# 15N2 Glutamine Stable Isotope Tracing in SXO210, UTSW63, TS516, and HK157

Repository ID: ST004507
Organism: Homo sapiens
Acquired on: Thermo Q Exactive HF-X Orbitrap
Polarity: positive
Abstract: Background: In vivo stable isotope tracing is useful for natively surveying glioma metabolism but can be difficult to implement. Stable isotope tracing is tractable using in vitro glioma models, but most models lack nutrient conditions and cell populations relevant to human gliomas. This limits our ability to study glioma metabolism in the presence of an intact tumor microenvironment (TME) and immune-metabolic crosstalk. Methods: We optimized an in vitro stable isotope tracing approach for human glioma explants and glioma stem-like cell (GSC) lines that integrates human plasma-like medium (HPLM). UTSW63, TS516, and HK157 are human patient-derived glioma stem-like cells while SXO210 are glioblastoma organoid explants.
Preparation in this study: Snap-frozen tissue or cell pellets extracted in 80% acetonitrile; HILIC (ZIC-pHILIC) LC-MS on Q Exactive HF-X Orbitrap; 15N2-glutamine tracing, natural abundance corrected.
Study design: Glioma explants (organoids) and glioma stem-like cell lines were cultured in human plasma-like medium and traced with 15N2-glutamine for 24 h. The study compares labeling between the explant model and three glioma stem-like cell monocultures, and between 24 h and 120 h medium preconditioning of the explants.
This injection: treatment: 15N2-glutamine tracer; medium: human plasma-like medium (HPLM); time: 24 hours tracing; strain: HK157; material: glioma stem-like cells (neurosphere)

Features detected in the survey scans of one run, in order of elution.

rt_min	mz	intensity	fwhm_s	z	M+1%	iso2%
10.25	380.867	3.1e4	13	-	-	-
10.25	167.996	2.9e4	28	-	-	-
10.25	242.877	2.2e4	16	-	-	-
10.25	358.959	2.2e4	15	-	-	-
10.25	484.826	2.2e4	8	-	-	-
10.25	240.093	2.1e4	14	-	-	-
10.25	157.097	2.1e4	13	-	-	-
10.27	375.936	9.5e4	45	-	-	-
10.27	338.883	8.4e4	67	1	30	-
10.27	452.879	8.4e4	24	-	-	-
10.27	205.154	6.7e4	15	-	-	-
10.27	162.899	5.2e4	56	-	-	-
10.27	360.864	2.5e4	13	-	-	-
10.27	396.841	2.3e4	54	-	-	-
10.27	412.888	2.2e4	12	-	-	-
10.27	420.831	2.1e4	7	-	-	-
10.27	82.052	2.1e4	11	-	-	-
10.29	320.872	8.2e4	68	-	-	-
10.29	468.853	6.8e4	40	1	32	-
10.29	266.865	4.3e4	28	-	-	-
10.29	454.813	2.9e4	26	-	-	-
10.29	438.840	2.5e4	11	-	-	-
10.29	316.858	2.3e4	9	-	-	-
10.29	86.097	2.2e4	15	-	-	-
10.31	90.074	4.0e4	54	-	-	-
10.31	234.917	2.4e4	19	-	-	-
10.33	351.936	3.7e4	23	-	-	-
10.33	354.857	2.4e4	7	-	-	-
10.33	353.954	2.3e4	19	-	-	-
10.35	387.016	9.1e4	8	-	-	-
10.35	408.998	4.3e4	6	-	-	-
10.35	315.970	2.1e4	13	-	-	-
10.37	349.061	2.4e5	8	-	-	-
10.37	371.042	8.9e4	8	-	-	-
10.37	298.943	7.1e4	28	-	-	-
10.37	172.922	6.5e4	6	-	-	-
10.37	402.990	4.1e4	6	-	-	-
10.37	350.057	3.7e4	6	-	-	-
10.37	85.040	2.4e4	21	-	-	-
10.37	107.085	2.2e4	85	-	-	-
10.39	365.034	1.8e5	7	-	-	-
10.39	156.948	4.9e4	14	-	-	-
10.39	88.039	3.9e4	14	-	-	-
10.41	328.076	2.9e5	8	-	-	-
10.41	118.122	1.1e5	318	-	-	-
10.41	381.008	4.4e4	7	-	-	-
10.41	366.031	2.6e4	6	-	-	-
10.41	134.966	2.4e4	5	-	-	-
10.41	120.966	2.3e4	27	-	-	-
10.43	196.868	2.8e5	13	-	-	-
10.43	344.050	2.5e5	8	-	-	-
10.43	306.094	1.6e5	9	-	-	-
10.43	285.068	1.2e5	14	-	-	-
10.43	463.001	1.1e5	7	-	-	-
10.43	102.055	9.3e4	14	-	-	-
10.43	403.130	8.1e4	12	-	-	-
10.43	301.042	7.4e4	7	-	-	-
10.43	149.057	6.1e4	12	-	-	-
10.43	131.046	5.1e4	14	-	-	-
10.43	469.009	4.6e4	7	-	-	-
10.43	220.886	4.2e4	12	-	-	-
10.43	249.071	4.0e4	8	-	-	-
10.43	306.850	3.5e4	8	-	-	-
10.45	447.027	1.3e5	6	-	-	-
10.45	224.836	7.4e4	16	-	-	-
10.45	220.915	7.2e4	8	-	-	-
10.45	177.086	6.6e4	10	-	-	-
10.45	212.841	6.4e4	11	-	-	-
10.45	374.845	5.3e4	11	-	-	-
10.45	484.982	4.5e4	6	-	-	-
10.45	144.065	4.4e4	19	-	-	-
10.45	582.950	4.2e4	5	-	-	-
10.45	345.086	4.0e4	15	-	-	-
10.45	280.857	3.9e4	8	-	-	-
10.45	176.884	2.5e4	9	-	-	-
10.45	442.856	2.4e4	25	-	-	-
10.45	403.178	2.4e4	94	-	-	-
10.45	182.891	2.1e4	9	-	-	-
10.47	210.133	2.7e5	12	-	-	-
10.47	210.079	2.0e5	15	-	-	-
10.47	382.835	1.4e5	6	-	-	-
10.47	205.081	1.3e5	6	-	-	-
10.47	184.073	1.1e5	8	-	-	-
10.47	114.055	9.7e4	7	-	-	-
10.47	429.010	7.0e4	7	-	-	-
10.47	100.075	6.9e4	21	-	-	-
10.47	157.133	6.4e4	46	-	-	-
10.47	309.087	6.1e4	12	-	-	-
10.47	534.732	5.5e4	6	-	-	-
10.47	310.809	5.5e4	6	-	-	-
10.47	198.088	5.3e4	7	-	-	-
10.47	134.044	5.1e4	9	-	-	-
10.47	144.934	4.5e4	7	-	-	-
10.47	518.758	4.4e4	6	-	-	-
10.47	378.056	4.4e4	9	-	-	-
10.47	269.098	4.4e4	14	-	-	-
10.47	217.081	4.0e4	9	-	-	-
10.47	109.101	3.7e4	27	-	-	-
10.47	257.931	3.6e4	5	-	-	-
10.47	204.097	3.6e4	12	-	-	-
10.47	307.025	3.5e4	11	-	-	-
10.47	476.785	3.5e4	5	-	-	-
10.47	124.085	3.4e4	13	-	-	-
10.47	466.966	3.3e4	7	-	-	-
10.47	207.158	3.3e4	11	-	-	-
10.47	112.075	2.8e4	23	-	-	-
10.47	85.028	2.3e4	28	-	-	-
10.47	252.863	2.2e4	6	-	-	-
10.47	274.273	2.1e4	22	-	-	-
10.49	398.809	2.4e5	6	-	-	-
10.49	174.886	2.3e5	8	-	-	-
10.49	294.834	2.3e5	8	-	-	-
10.49	414.783	1.8e5	6	-	-	-
10.49	300.842	1.6e5	8	-	-	-
10.49	284.868	1.1e5	8	-	-	-
10.49	356.074	1.1e5	9	-	-	-
10.49	316.816	8.9e4	9	-	-	-
10.49	224.838	8.1e4	9	-	-	-
10.49	183.964	8.0e4	8	-	-	-
10.49	95.085	7.7e4	167	-	-	-
10.49	236.889	7.2e4	6	-	-	-
10.49	450.992	7.0e4	7	-	-	-
10.49	436.765	6.7e4	7	-	-	-
10.49	420.791	6.6e4	7	-	-	-
10.49	338.798	6.2e4	7	-	-	-
10.49	128.070	6.0e4	12	-	-	-
10.49	147.076	5.9e4	14	-	-	-
10.49	102.127	5.5e4	104	-	-	-
10.49	144.023	5.1e4	6	-	-	-
10.49	160.910	5.1e4	9	-	-	-
10.49	356.838	4.6e4	7	-	-	-
10.49	89.034	4.5e4	8	-	-	-
10.49	430.757	4.4e4	6	-	-	-
10.49	488.948	4.4e4	8	-	-	-
10.49	540.739	4.3e4	6	-	-	-
10.49	354.025	4.0e4	8	-	-	-
10.49	338.340	3.6e4	13	-	-	-
10.49	332.790	3.5e4	5	-	-	-
10.49	342.899	3.4e4	7	-	-	-
10.49	294.094	3.3e4	6	-	-	-
10.49	159.112	3.2e4	36	-	-	-
10.49	365.205	3.2e4	26	-	-	-
10.49	208.934	3.2e4	10	-	-	-
10.49	300.860	2.3e4	150	-	-	-
10.49	160.908	2.3e4	7	-	-	-
10.49	127.050	2.2e4	13	-	-	-
10.49	359.905	2.1e4	8	-	-	-
10.49	94.065	2.1e4	13	-	-	-
10.49	142.086	2.1e4	14	-	-	-
10.51	91.054	1.9e5	100	-	-	-
10.51	226.179	7.0e4	8	-	-	-
10.51	358.871	6.6e4	12	-	-	-
10.51	180.086	6.1e4	14	-	-	-
10.51	162.075	5.8e4	18	-	-	-
10.51	472.973	4.4e4	9	-	-	-
10.51	296.833	4.4e4	6	-	-	-
10.51	404.818	3.9e4	6	-	-	-
10.51	340.864	3.7e4	7	-	-	-
10.51	198.866	3.6e4	12	-	-	-
10.51	204.912	3.3e4	11	-	-	-
10.51	460.811	2.4e4	6	-	-	-
10.51	238.852	2.3e4	9	-	-	-
10.51	172.096	2.1e4	23	-	-	-
10.51	449.903	2.1e4	7	-	-	-
10.53	76.039	1.8e5	16	-	-	-
10.53	322.824	6.3e4	9	-	-	-
10.53	315.068	4.9e4	9	-	-	-
10.53	262.896	4.6e4	12	-	-	-
10.53	197.053	3.9e4	12	-	-	-
10.53	179.060	3.0e4	12	-	-	-
10.53	122.088	2.8e4	25	-	-	-
10.53	172.115	2.7e4	15	-	-	-
10.53	246.922	2.7e4	8	-	-	-
10.53	118.065	2.5e4	22	-	-	-
10.53	239.105	2.4e4	25	-	-	-
10.53	476.840	2.2e4	11	-	-	-
10.53	85.051	2.1e4	15	-	-	-
10.55	492.813	3.1e4	6	-	-	-
10.55	268.131	2.7e4	35	-	-	-
10.55	227.063	2.4e4	6	-	-	-
10.55	182.892	2.3e4	13	-	-	-
10.57	265.111	6.9e4	39	-	-	-
10.57	175.118	2.3e4	14	-	-	-
10.60	96.921	1.1e5	122	-	-	-
10.60	172.922	3.5e4	12	-	-	-
10.60	138.066	2.3e4	67	-	-	-
10.60	321.913	2.2e4	7	-	-	-
10.60	336.846	2.1e4	18	-	-	-
10.62	390.980	3.2e4	9	-	-	-
10.62	360.864	2.6e4	13	-	-	-
10.62	235.080	2.1e4	50	-	-	-
10.64	112.895	7.8e4	35	-	-	-
10.64	234.917	2.9e4	16	-	-	-
10.64	80.954	2.4e4	53	-	-	-
10.64	203.060	2.1e4	26	-	-	-
10.66	214.983	4.2e4	43	-	-	-
10.68	224.907	2.8e4	55	-	-	-
10.68	252.048	2.2e4	19	-	-	-
10.68	150.026	2.1e4	47	-	-	-
10.70	103.061	7.1e4	21	-	-	-
